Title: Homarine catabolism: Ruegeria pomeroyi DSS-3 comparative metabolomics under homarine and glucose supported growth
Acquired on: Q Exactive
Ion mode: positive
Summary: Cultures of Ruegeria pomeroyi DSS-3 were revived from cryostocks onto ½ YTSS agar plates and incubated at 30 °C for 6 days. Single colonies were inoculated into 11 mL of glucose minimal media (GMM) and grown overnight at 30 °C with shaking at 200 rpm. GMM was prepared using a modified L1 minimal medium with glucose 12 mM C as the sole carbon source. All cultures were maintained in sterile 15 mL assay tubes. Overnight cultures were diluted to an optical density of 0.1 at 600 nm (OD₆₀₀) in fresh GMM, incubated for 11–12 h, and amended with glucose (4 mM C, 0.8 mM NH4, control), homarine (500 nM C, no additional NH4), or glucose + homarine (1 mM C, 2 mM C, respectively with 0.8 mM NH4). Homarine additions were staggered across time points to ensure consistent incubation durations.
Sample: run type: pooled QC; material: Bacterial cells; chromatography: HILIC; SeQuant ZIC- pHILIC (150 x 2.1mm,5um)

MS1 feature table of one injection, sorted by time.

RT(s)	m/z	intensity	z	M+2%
910	107.061	1.9e4	-	-
910	97.065	1.8e4	-	-
910	218.212	1.8e4	-	-
911	188.128	1.7e4	-	-
914	201.102	2.1e4	-	-
914	150.092	1.7e4	-	-
915	245.096	1.7e4	-	-
917	208.040	1.9e4	-	-
917	144.102	1.7e4	-	-
917	198.128	1.6e4	-	-
917	179.163	1.6e4	-	-
918	318.112	2.5e4	-	-
919	95.050	3.0e4	-	-
919	224.100	1.8e4	-	-
919	98.097	1.6e4	-	-
921	131.118	2.5e4	-	-
921	151.097	2.0e4	-	-
921	227.258	1.7e4	-	-
921	73.533	2.0e4	-	-
921	184.029	1.7e4	-	-
922	94.546	3.6e4	-	-
924	150.103	1.9e4	-	-
925	150.113	1.9e4	-	-
925	256.227	1.6e4	-	-
927	91.030	4.7e4	-	-
927	164.107	1.7e4	-	-
928	227.254	1.9e4	-	-
928	150.091	1.8e4	-	-
928	95.019	1.7e4	-	-
932	137.116	1.9e4	-	-
934	367.094	3.7e4	-	-
935	78.956	2.2e4	-	-
935	173.993	1.6e4	-	-
935	126.092	1.6e4	-	-
937	307.956	1.6e4	-	-
938	166.136	4.8e4	-	-
938	94.546	4.2e4	-	-
938	212.144	1.7e4	-	-
938	270.148	1.6e4	-	-
939	234.077	2.4e4	-	-
940	60.067	5.5e4	-	-
940	107.061	1.6e4	-	-
942	166.139	1.7e4	-	-
944	94.546	5.0e4	-	-
944	139.050	1.9e4	-	-
944	62.049	1.6e4	-	-
945	105.045	2.7e4	-	-
949	336.326	1.8e4	-	-
950	203.956	4.8e4	-	-
951	151.087	1.6e4	-	-
952	89.072	1.4e5	-	-
952	99.056	1.3e5	-	-
952	91.051	1.3e5	-	-
952	85.077	1.1e5	-	-
952	176.139	1.1e5	-	-
952	228.069	1.0e5	-	-
952	140.082	1.0e5	-	-
952	131.082	9.5e4	-	-
952	111.092	9.3e4	-	-
952	76.076	8.7e4	-	-
952	115.087	8.7e4	-	-
952	114.067	7.8e4	-	-
952	117.103	7.3e4	-	-
952	126.066	7.2e4	-	-
952	156.991	6.9e4	-	-
952	148.060	6.6e4	-	-
952	127.087	6.4e4	-	-
952	129.066	6.2e4	-	-
952	124.087	6.0e4	-	-
952	128.082	5.8e4	-	-
952	272.143	5.7e4	-	-
952	100.051	5.7e4	-	-
952	88.051	5.6e4	-	-
952	145.097	5.5e4	-	-
952	99.092	5.4e4	-	-
952	100.087	5.4e4	-	-
952	129.102	4.5e4	-	-
952	143.082	4.1e4	-	-
952	119.083	3.8e4	-	-
952	154.098	3.7e4	-	-
952	117.114	3.6e4	-	-
952	130.061	3.4e4	-	-
952	133.061	3.3e4	-	-
952	127.050	3.1e4	-	-
952	90.056	3.0e4	-	-
952	245.096	3.0e4	-	-
952	113.046	2.9e4	-	-
952	72.045	2.9e4	-	-
952	85.040	2.9e4	-	-
952	132.102	2.5e4	-	-
952	95.050	2.5e4	-	-
952	157.097	2.4e4	-	-
952	210.059	2.3e4	-	-
952	127.062	2.1e4	-	-
952	92.071	1.8e4	-	-
952	180.109	1.7e4	-	-
952	270.012	1.7e4	-	-
952	146.081	1.6e4	-	-
952	128.071	1.6e4	-	-
952	226.159	1.6e4	-	-
